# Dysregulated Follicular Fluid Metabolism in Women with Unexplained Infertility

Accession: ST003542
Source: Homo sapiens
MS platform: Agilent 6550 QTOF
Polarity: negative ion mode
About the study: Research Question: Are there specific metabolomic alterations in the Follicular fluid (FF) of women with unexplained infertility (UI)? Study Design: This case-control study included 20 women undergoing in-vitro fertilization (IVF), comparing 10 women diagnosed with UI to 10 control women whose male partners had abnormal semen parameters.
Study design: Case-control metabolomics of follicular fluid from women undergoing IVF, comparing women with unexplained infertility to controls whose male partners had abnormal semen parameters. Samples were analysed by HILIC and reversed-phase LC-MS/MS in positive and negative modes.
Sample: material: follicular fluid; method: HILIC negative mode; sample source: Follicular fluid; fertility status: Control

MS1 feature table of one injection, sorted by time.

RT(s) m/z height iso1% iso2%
792 331.9477 5.0e2 - -
792 508.3414 4.7e2 - -
792 635.0555 3.6e2 - -
792 108.0215 3.1e2 - -
793 233.0046 6.7e2 - -
793 218.9902 6.4e2 - -
793 351.0064 5.4e2 - -
793 144.0314 5.1e2 - -
793 329.0090 4.0e2 - -
794 353.1585 9.3e2 - -
794 298.9962 5.7e2 - -
795 135.0173 1.1e3 - -
795 258.8192 6.1e2 - -
795 129.0180 5.1e2 - -
795 177.9102 5.0e2 - -
795 371.9051 4.8e2 - -
795 295.8539 4.4e2 - -
795 194.9058 4.2e2 - -
795 226.9870 3.8e2 - -
796 229.0091 4.5e2 - -
796 321.0193 4.4e2 - -
796 353.0724 4.1e2 - -
796 337.9259 3.2e2 - -
797 224.9961 6.1e2 - -
797 267.1241 5.2e2 - -
797 313.0000 4.1e2 - -
798 171.0179 7.0e2 - -
798 250.9922 6.9e2 - -
798 154.9933 6.6e2 - -
798 166.9952 6.3e2 - -
798 297.1537 6.2e2 - -
798 176.0139 5.9e2 - -
798 123.0079 4.4e2 - -
798 231.9304 3.3e2 - -
799 164.9965 8.8e2 - -
799 126.0190 7.2e2 - -
799 248.9995 7.1e2 - -
799 218.9900 6.5e2 - -
799 265.0104 5.3e2 - -
799 259.0030 4.4e2 - -
799 333.0193 4.0e2 - -
799 331.9419 3.8e2 - -
800 237.8463 6.0e2 - -
800 335.9295 5.4e2 - -
800 203.7947 4.6e2 - -
800 126.9034 4.2e2 - -
800 138.8594 3.9e2 - -
800 418.0046 3.7e2 - -
802 331.9482 6.4e2 - -
802 259.8752 6.3e2 - -
802 186.8735 5.1e2 - -
804 242.9845 8.1e2 - -
804 183.0055 8.0e2 - -
804 250.9947 7.7e2 - -
804 202.9936 7.3e2 - -
804 247.0388 6.8e2 - -
804 569.3645 6.2e2 - -
804 240.9897 6.0e2 - -
804 132.8995 5.2e2 - -
804 184.9992 4.3e2 - -
804 276.9933 3.3e2 - -
804 366.9987 3.2e2 - -
807 118.0286 9.1e2 - -
807 151.0017 7.6e2 - -
807 188.9973 6.9e2 - -
807 206.9852 6.0e2 - -
807 306.9984 4.6e2 - -
808 177.0188 8.5e2 - -
808 220.9872 8.2e2 - -
808 176.0435 6.2e2 - -
808 253.8279 4.5e2 - -
808 234.0047 3.0e2 - -
809 220.9843 1.0e3 - -
809 147.0062 8.9e2 - -
809 140.9963 7.3e2 - -
809 232.9947 5.8e2 - -
809 174.9491 5.8e2 - -
809 295.0037 5.3e2 - -
809 165.0188 4.0e2 - -
809 337.0099 3.7e2 - -
809 285.0399 3.7e2 - -
811 171.0202 7.1e2 - -
811 122.8933 5.9e2 - -
811 224.9968 4.3e2 - -
811 389.0783 4.1e2 - -
812 213.0004 5.0e2 - -
812 252.9955 4.9e2 - -
812 386.1705 3.2e2 - -
814 150.9993 7.9e2 - -
814 220.8441 7.6e2 - -
814 208.9852 7.3e2 - -
814 356.9979 4.8e2 - -
814 254.0431 4.7e2 - -
814 176.0128 4.2e2 - -
814 329.0928 3.8e2 - -
816 157.8615 1.1e3 - -
816 235.8498 8.1e2 - -
816 197.0038 6.8e2 - -
816 203.7985 5.8e2 - -
816 256.8198 5.2e2 - -
819 128.0097 6.8e2 - -
819 185.0035 4.9e2 - -
819 254.0466 4.9e2 - -
819 289.0098 4.4e2 - -
819 138.8594 4.0e2 - -
820 147.0084 8.7e2 - -
820 607.2654 6.4e2 - -
820 127.0032 6.0e2 - -
820 181.0117 5.7e2 - -
820 173.0035 5.5e2 - -
820 324.9901 5.4e2 - -
820 144.0451 5.3e2 - -
820 335.9263 4.4e2 - -
820 103.9179 4.1e2 - -
820 366.9993 3.4e2 - -
821 104.9956 7.4e2 - -
821 267.0088 6.8e2 - -
821 223.0360 6.3e2 - -
821 156.9893 5.2e2 - -
821 280.9855 4.9e2 - -
821 249.0370 4.5e2 - -
821 490.9633 3.4e2 - -
821 151.8732 3.3e2 - -
822 226.9950 9.2e2 - -
822 216.9914 7.7e2 - -
822 173.0001 5.4e2 - -
822 176.0097 5.3e2 - -
822 140.9918 4.8e2 - -
822 138.0195 3.9e2 - -
822 144.9879 3.5e2 - -
823 184.8752 1.1e3 - -
823 161.0057 9.9e2 - -
823 178.9944 9.5e2 - -
823 234.9901 9.5e2 - -
825 326.0298 1.1e3 - -
825 258.8173 5.9e2 - -
825 272.9983 5.7e2 - -
828 232.9834 6.5e2 - -
828 217.8497 6.3e2 - -
828 257.0688 5.9e2 - -
828 315.0091 5.8e2 - -
829 298.9943 5.6e2 - -
829 191.0185 4.9e2 - -
829 223.0388 4.2e2 - -
829 386.1735 4.2e2 - -
830 222.8422 6.9e2 - -
830 261.8114 5.2e2 - -
831 212.9999 7.6e2 - -
831 156.8654 4.9e2 - -
831 187.9411 4.2e2 - -
831 310.9991 4.2e2 - -
832 127.0383 8.8e2 - -
832 222.9835 8.4e2 - -
832 154.8681 8.0e2 - -
832 334.9961 5.9e2 - -
832 175.8275 4.0e2 - -
833 374.0855 8.5e2 - -
833 284.9959 8.3e2 - -
833 248.9981 7.2e2 - -
833 256.8216 7.2e2 - -
833 264.9959 6.2e2 - -
833 228.9900 5.1e2 - -
833 302.9921 5.0e2 - -
833 253.8241 4.7e2 - -
833 349.0110 4.2e2 - -
833 109.0292 3.5e2 - -
834 178.9921 1.0e3 - -
834 331.9464 6.9e2 - -
834 103.9183 4.4e2 - -
834 635.0543 3.6e2 - -
835 256.9872 3.9e2 - -
835 276.9941 3.3e2 - -
836 244.9843 3.7e2 - -
838 200.9967 8.8e2 - -
838 180.9911 7.3e2 - -
838 253.8266 6.8e2 - -
838 235.8508 5.6e2 - -
838 375.8997 4.2e2 - -
838 289.0069 3.2e2 - -
838 351.0046 3.1e2 - -
839 220.9834 9.5e2 - -
839 371.9048 6.3e2 - -
839 373.9006 5.5e2 - -
839 317.0094 4.2e2 - -
839 310.9915 3.5e2 - -
842 176.0435 8.7e2 - -
842 279.2317 6.8e2 - -
842 232.9821 5.7e2 - -
845 230.9895 6.2e2 - -
845 199.0014 6.0e2 - -
845 206.9901 4.7e2 - -
845 181.0109 3.9e2 - -
847 182.9918 9.4e2 - -
847 200.8041 7.7e2 - -
847 171.0187 6.6e2 - -
849 319.0027 6.1e2 - -
849 242.9885 6.0e2 - -
849 231.9317 5.4e2 - -
849 157.0140 5.0e2 - -
849 240.9885 4.2e2 - -
